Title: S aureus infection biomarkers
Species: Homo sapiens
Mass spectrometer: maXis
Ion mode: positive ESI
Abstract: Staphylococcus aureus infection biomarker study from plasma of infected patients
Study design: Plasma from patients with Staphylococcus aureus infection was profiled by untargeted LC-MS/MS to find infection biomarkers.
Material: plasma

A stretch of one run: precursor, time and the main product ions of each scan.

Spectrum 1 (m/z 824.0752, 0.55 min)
645.006	19
644.015	76
372.727	6
315.950	6
284.901	5
280.839	5
204.057	8
203.053	100

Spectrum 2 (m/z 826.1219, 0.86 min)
644.014	3
624.033	3
623.036	12
622.029	100
540.004	3
205.096	14
203.053	2
189.074	5
188.070	46
146.060	4

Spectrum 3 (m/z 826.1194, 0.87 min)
644.012	3
623.034	13
622.030	100
205.096	15
189.073	7
188.070	45
146.060	3

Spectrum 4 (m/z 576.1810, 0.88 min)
249.064	6
205.099	13
197.070	5
196.060	60
189.073	8
188.070	100
164.920	4
146.056	9
121.027	42
101.018	3

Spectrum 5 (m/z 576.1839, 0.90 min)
279.065	7
205.095	17
197.062	5
196.060	24
189.072	12
188.072	100
146.061	7
132.085	6
121.028	32

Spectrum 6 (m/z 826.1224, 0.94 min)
644.008	22
623.027	13
622.030	100
621.965	10
222.925	4
205.095	15
203.051	26
189.072	12
188.071	32
146.054	5
132.079	4

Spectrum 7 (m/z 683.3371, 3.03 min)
622.029	18
496.252	11
409.220	18
396.261	11
308.177	19
292.104	28
290.159	26
274.089	100
256.081	12
239.112	11
232.088	12
214.068	13
204.085	53
203.101	19
197.044	35
196.058	16
186.075	47
185.096	12
183.152	11
179.032	19
168.064	11
167.035	29
144.064	39
138.055	29
129.102	14
126.055	28
121.025	14
110.070	22

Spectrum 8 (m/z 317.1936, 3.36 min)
317.194	100
315.172	13
303.116	7
277.098	13
271.136	6
259.148	5
259.083	5
251.078	12
233.066	10
207.056	13
189.042	8
181.039	5
174.070	7
163.026	19

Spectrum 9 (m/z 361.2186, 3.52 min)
361.219	100
359.685	5
359.186	12
337.160	7
321.118	10
303.113	5
278.101	7
277.092	17
252.085	5
251.081	31
251.026	4
234.068	5
233.069	19
225.061	5
218.104	6
207.054	27
199.051	5
189.042	12
181.037	4
169.095	4
161.014	4
145.016	5

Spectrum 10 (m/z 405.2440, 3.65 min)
405.246	100
403.707	4
403.202	7
365.146	4
277.097	4
251.087	6
249.072	3
241.095	3
207.055	5
199.055	4
183.078	4
177.109	6
176.989	3
158.014	3

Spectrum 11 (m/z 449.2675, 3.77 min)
449.273	100
447.246	14
303.014	5
285.010	6
255.210	10
233.075	7
207.053	5
191.066	7
163.128	5
159.121	5
147.124	8
98.986	5

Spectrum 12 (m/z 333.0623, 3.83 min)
331.206	9
283.108	20
256.112	6
255.110	21
243.114	4
242.101	12
241.097	100
240.090	31
237.090	5
229.095	11
228.087	5
227.115	9
227.077	11
226.072	46
225.059	7
213.101	32
212.093	9
210.091	4
199.084	4
198.080	9
195.101	5
185.109	5
185.067	5
184.105	8
183.091	7
182.094	5
162.095	4
98.972	5

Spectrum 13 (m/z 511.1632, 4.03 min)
311.080	18
294.072	13
293.069	100
276.063	3
275.059	27
267.091	4
265.076	3
211.064	6
193.053	8
175.043	4

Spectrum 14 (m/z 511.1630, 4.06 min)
508.319	3
312.084	3
311.079	20
311.024	2
294.074	17
293.069	100
277.064	3
276.066	2
275.057	23
267.089	7
265.076	3
211.063	8
193.052	11
175.046	3

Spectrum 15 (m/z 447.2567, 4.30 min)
447.253	100
445.269	6
387.235	29
329.203	7
133.106	5

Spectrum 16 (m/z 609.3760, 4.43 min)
609.382	100
483.249	6
482.226	6
470.265	7
423.140	6
359.182	5
358.188	27
357.182	12
303.173	10
303.151	11
301.151	12
181.109	17
180.102	65
164.070	9
145.102	6
124.080	6

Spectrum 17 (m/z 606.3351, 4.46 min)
606.337	2
481.248	4
480.245	5
479.244	3
359.186	5
358.184	40
357.180	100
301.153	2
180.102	17
164.072	2

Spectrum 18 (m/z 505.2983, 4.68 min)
505.296	100
446.283	9
445.279	16
445.237	7
246.976	6

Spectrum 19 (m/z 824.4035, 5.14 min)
536.272	6
387.187	6
382.174	11
368.145	5
365.175	6
355.189	6
310.177	18
299.141	5
267.150	7
244.095	15
240.135	8
235.106	29
227.063	6
208.115	8
207.113	100
195.086	5
189.104	5
187.085	9
162.093	7
159.093	28
155.083	6
144.082	8
136.082	6
130.066	6
129.102	18
120.079	46
110.069	9
103.056	6

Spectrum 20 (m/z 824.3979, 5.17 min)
536.268	7
364.166	9
355.203	9
316.148	6
315.132	9
310.170	12
300.154	7
267.145	6
244.089	7
235.108	24
227.102	11
226.121	6
217.100	6
208.117	18
207.111	100
199.110	5
184.074	6
182.080	8
165.052	7
162.089	9
159.092	29
145.084	5
144.077	10
141.066	6
136.075	14
129.100	15
120.080	53
110.070	9

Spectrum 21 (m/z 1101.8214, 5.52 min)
702.345	11
441.219	6
440.215	25
417.216	16
416.215	100
398.204	14
398.169	6
383.184	6
311.143	12
283.148	8
276.136	8
270.145	18
249.128	6
248.125	57
247.140	7
231.096	8
230.114	13
229.121	7
219.151	10
216.098	8
201.125	6
173.130	6
169.097	15
147.077	22
136.075	36
130.051	7
129.101	11
120.080	37

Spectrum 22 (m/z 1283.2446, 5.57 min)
1278.674	5
544.279	6
527.268	7
441.214	7
440.211	5
439.204	9
422.194	7
418.221	7
417.224	16
416.217	100
416.124	6
398.198	12
392.145	7
381.167	10
377.176	7
376.195	7
319.158	8
297.161	6
270.146	18
269.109	5
249.128	7
248.121	16
247.141	8
169.099	9
147.074	22
136.071	11
129.103	14
120.080	19

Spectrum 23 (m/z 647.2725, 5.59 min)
647.281	18
515.233	4
444.188	3
443.180	15
442.170	4
441.161	9
425.175	3
331.132	4
329.145	7
327.130	11
326.111	3
313.151	3
301.121	5
300.140	12
299.139	100
287.142	3
286.125	5
285.121	3
283.108	4
273.121	4
271.105	3
255.113	6
240.128	3
205.097	3
190.085	3
172.072	3
148.076	4
120.080	3

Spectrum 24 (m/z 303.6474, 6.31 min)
242.081	6
237.085	6
228.975	20
227.060	7
216.979	67
198.968	25
190.964	32
190.939	7
185.079	14
184.075	100
180.956	8
172.950	19
163.021	6
162.944	22
154.942	20
151.009	7
149.008	10
136.931	13
134.994	8
131.004	12
124.997	23
123.011	7
118.917	6
112.992	14
104.107	33
98.977	6
97.971	6
86.095	8

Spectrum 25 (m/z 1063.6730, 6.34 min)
1063.673	18
546.346	5
545.343	27
544.340	96
542.323	4
526.331	5
522.346	4
521.344	26
520.340	100
502.329	5
185.076	2
184.073	46
104.107	23

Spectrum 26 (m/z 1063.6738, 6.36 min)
1063.681	12
566.336	3
546.349	5
545.343	30
544.340	88
543.330	7
542.321	18
526.336	5
522.347	4
521.345	28
520.340	100
520.245	2
507.243	3
502.328	8
484.264	3
483.250	12
288.154	2
258.108	3
185.080	2
184.073	71
104.107	39

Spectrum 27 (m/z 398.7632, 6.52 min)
360.219	4
355.215	13
339.212	8
338.210	24
337.206	100
331.216	18
320.191	3
319.196	21
313.210	8
295.188	2
277.095	3
264.266	3
231.087	2
226.927	3
225.041	3
224.100	3
216.980	7
184.069	17
181.055	3
181.025	3
164.019	3
163.016	25
146.994	3
136.931	3
124.994	7
124.000	3
119.082	3
104.105	3

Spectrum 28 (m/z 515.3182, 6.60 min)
478.331	20
478.265	3
460.257	8
459.250	100
459.191	6
449.202	4
419.185	2
415.231	5
337.202	3
322.961	3
314.274	3
313.274	33
296.947	4
286.947	2
240.101	2
239.235	2
225.042	2
216.981	6
184.075	9
164.990	2
163.025	2
146.982	18
140.067	3
123.118	2
104.108	67
86.099	7

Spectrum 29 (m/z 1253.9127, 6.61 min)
1253.908	6
780.549	2
759.572	6
758.575	23
544.342	3
518.330	3
497.343	9
496.342	38
185.079	6
184.075	100
104.107	10

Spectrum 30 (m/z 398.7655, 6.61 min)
365.253	3
360.224	3
355.220	10
341.201	4
339.226	4
338.210	29
337.207	100
331.960	3
331.215	6
320.204	6
319.193	31
313.211	9
313.180	3
286.933	3
262.259	3
216.983	5
189.092	3
184.074	16
182.026	3
181.960	3
181.031	3
165.026	3
163.019	21
155.972	3
137.001	3
133.968	3
125.001	10
95.088	3

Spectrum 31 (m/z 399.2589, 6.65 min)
397.286	4
360.228	4
355.222	9
341.209	3
339.213	5
338.211	29
337.207	100
337.170	10
331.216	15
320.196	9
319.197	39
319.158	3
313.211	8
228.982	4
216.980	5
199.073	7
189.044	3
185.086	3
184.075	14
181.027	5
165.008	3
163.018	29
146.997	3
133.971	3
125.001	21
119.086	3
98.986	5
86.099	8

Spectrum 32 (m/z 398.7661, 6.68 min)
355.213	6
341.207	4
339.211	2
338.212	15
337.207	100
335.198	4
332.224	6
331.222	11
320.200	8
319.196	28
317.184	2
313.207	8
311.198	3
258.046	3
257.104	4
250.111	2
230.940	2
224.109	3
216.981	4
197.086	3
184.074	14
181.031	3
180.958	4
163.017	14
151.008	2
137.021	2
125.002	6
86.098	6

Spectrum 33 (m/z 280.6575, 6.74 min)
258.044	8
240.098	5
232.984	5
230.985	6
228.979	12
216.980	45
205.952	5
198.970	32
190.963	36
185.075	10
184.074	100
180.958	8
172.954	15
167.022	10
163.017	13
162.947	8
154.942	22
150.029	5
149.021	20
136.931	17
131.004	10
125.001	34
118.922	9
112.991	22
104.109	53
102.928	6
98.984	7
86.096	6

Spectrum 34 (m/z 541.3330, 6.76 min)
504.348	6
502.334	6
486.272	6
485.264	100
483.253	8
478.340	10
475.202	5
340.298	4
339.292	22
338.207	5
337.207	5
224.111	5
184.073	87
148.992	5
146.981	17
133.092	4
125.003	7
104.108	49

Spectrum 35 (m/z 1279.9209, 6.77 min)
1279.907	7
781.561	3
780.555	5
760.595	4
759.582	11
758.574	33
722.491	2
721.492	3
597.475	3
544.347	2
523.366	9
522.358	31
520.342	2
504.345	4
416.213	5
198.088	2
185.075	5
184.074	100
104.107	4

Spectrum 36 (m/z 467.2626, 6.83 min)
467.262	100
465.248	11
412.221	2
411.208	3
409.182	3
393.184	7
367.211	3
347.183	2
310.311	3
293.301	3
292.303	2
214.900	2
155.010	2
124.998	2
96.088	2

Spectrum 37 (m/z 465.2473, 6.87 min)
465.247	100
410.208	6
409.185	13
345.223	7
337.206	8
293.300	7
292.296	24
258.043	6
224.071	6
223.059	13
196.069	6
195.064	8
169.051	6
95.080	5

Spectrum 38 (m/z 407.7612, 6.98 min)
352.187	8
337.213	6
336.179	11
335.175	15
334.168	14
333.151	18
329.114	7
283.116	7
264.269	10
263.095	7
262.251	12
216.982	7
201.004	8
199.026	7
196.995	6
189.006	22
185.076	11
184.074	100
181.031	12
174.993	10
171.033	6
163.015	35
161.009	6
157.011	6
140.990	8
124.999	15
98.981	8
86.098	8

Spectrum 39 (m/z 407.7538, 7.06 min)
337.214	7
335.164	24
334.168	14
303.142	5
264.267	34
262.251	13
258.002	8
255.074	11
254.079	5
203.026	8
199.029	8
198.999	6
189.005	9
187.003	9
185.076	6
185.012	5
184.074	100
182.006	7
181.028	10
174.990	9
170.995	6
163.009	5
155.022	5
140.990	6
130.993	5
126.003	6
124.998	18
86.093	5

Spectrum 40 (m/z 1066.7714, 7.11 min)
828.546	3
783.566	2
782.574	16
781.561	49
780.558	100
758.577	2
723.488	6
722.483	19
721.479	51
599.495	2
598.492	15
597.488	26
576.505	5
575.504	15
546.352	7
502.344	3
487.295	5
479.331	3
465.228	2
341.310	2
294.033	2
229.120	2
184.075	13
146.982	36
104.109	5
86.090	4

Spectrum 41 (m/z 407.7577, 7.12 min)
335.163	11
334.172	12
333.150	7
329.175	5
265.273	9
264.264	21
263.258	6
262.252	7
255.068	7
239.998	5
239.236	4
216.977	7
203.016	5
191.005	6
189.003	5
185.074	5
185.013	6
184.074	100
181.027	10
172.987	5
169.016	5
166.058	6
164.022	5
163.016	19
146.976	4
124.999	16
102.093	5
98.981	6

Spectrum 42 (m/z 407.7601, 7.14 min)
337.198	10
336.163	5
335.167	12
334.159	12
333.159	8
264.268	39
262.258	18
225.032	5
203.019	7
200.998	6
199.027	7
189.004	21
187.008	6
185.076	7
184.072	100
181.031	8
179.021	5
174.987	6
173.027	5
170.991	13
165.020	7
164.999	6
163.014	11
157.004	6
153.021	5
126.006	6
124.998	13
86.097	10

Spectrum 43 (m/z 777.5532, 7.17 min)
722.487	10
721.481	54
598.492	12
597.488	74
597.400	4
576.515	17
575.507	32
503.336	6
502.330	30
502.256	4
479.330	9
478.331	18
465.236	5
419.256	4
239.235	3
189.095	3
184.074	60
177.109	3
164.992	3
163.149	3
163.019	5
147.103	3
146.982	100
146.956	3
133.085	5
109.103	3
95.087	3
87.100	3

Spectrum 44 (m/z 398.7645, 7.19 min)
360.220	3
355.220	7
341.205	4
339.205	4
338.212	16
337.206	100
336.201	2
335.185	4
331.218	11
320.198	3
319.195	23
313.207	8
264.265	3
262.248	2
239.239	2
216.981	5
184.073	19
181.025	3
163.016	23
125.000	10
110.976	3
104.108	2
98.984	2
86.097	3

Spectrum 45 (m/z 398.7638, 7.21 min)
360.228	3
356.221	3
355.215	11
339.219	2
338.206	22
337.206	100
332.226	3
331.215	14
320.199	9
319.196	32
313.205	7
295.194	3
262.253	4
217.072	2
216.977	5
198.965	4
184.074	14
181.026	7
164.016	2
163.018	16
141.027	3
133.975	2
125.000	15
86.097	3

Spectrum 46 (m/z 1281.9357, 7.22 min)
1281.940	13
760.584	3
759.575	17
758.573	39
525.377	12
524.373	45
185.077	5
184.074	100
104.107	6

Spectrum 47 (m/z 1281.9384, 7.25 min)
1281.940	12
760.581	4
759.576	17
758.573	39
526.381	3
525.377	13
524.373	46
185.076	6
184.074	100
104.107	5

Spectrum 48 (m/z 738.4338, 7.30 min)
736.474	8
556.507	7
541.293	5
479.332	8
478.337	6
340.186	5
299.063	10
241.100	4
240.098	8
239.096	19
235.100	16
221.135	5
191.076	35
186.078	11
184.108	5
184.074	100
177.111	11
173.129	7
161.104	6
149.047	5
148.045	6
147.082	5
147.048	54
145.066	7
143.105	4
133.087	28
129.089	8
117.089	6

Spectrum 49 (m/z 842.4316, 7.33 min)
781.558	3
780.573	4
722.472	3
721.486	5
598.500	3
597.487	3
575.461	4
502.334	9
478.331	6
343.086	3
326.098	3
301.062	17
300.062	25
299.063	100
282.053	5
281.054	14
191.075	4
189.098	5
185.084	4
184.073	36
177.114	5
147.049	4
147.033	2
133.086	15
131.070	3
104.108	2
89.062	3
86.102	2

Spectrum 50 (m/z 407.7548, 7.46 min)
335.173	11
334.172	13
333.155	10
279.076	5
264.271	18
262.249	13
258.003	6
239.059	7
225.042	6
203.020	9
199.027	6
199.000	6
190.999	9
189.005	23
185.076	14
185.013	11
184.072	100
183.036	5
181.031	9
174.991	11
167.038	7
163.014	33
159.013	8
145.015	5
142.994	5
140.982	5
125.000	21
86.097	8

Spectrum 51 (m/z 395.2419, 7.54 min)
395.241	100
393.222	8
363.235	4
358.282	3
339.196	5
337.207	7
331.208	3
319.218	3
319.187	3
303.182	11
285.170	5
264.268	4
262.251	10
185.018	3
184.075	31
182.975	3
169.054	4
149.022	3
113.094	4
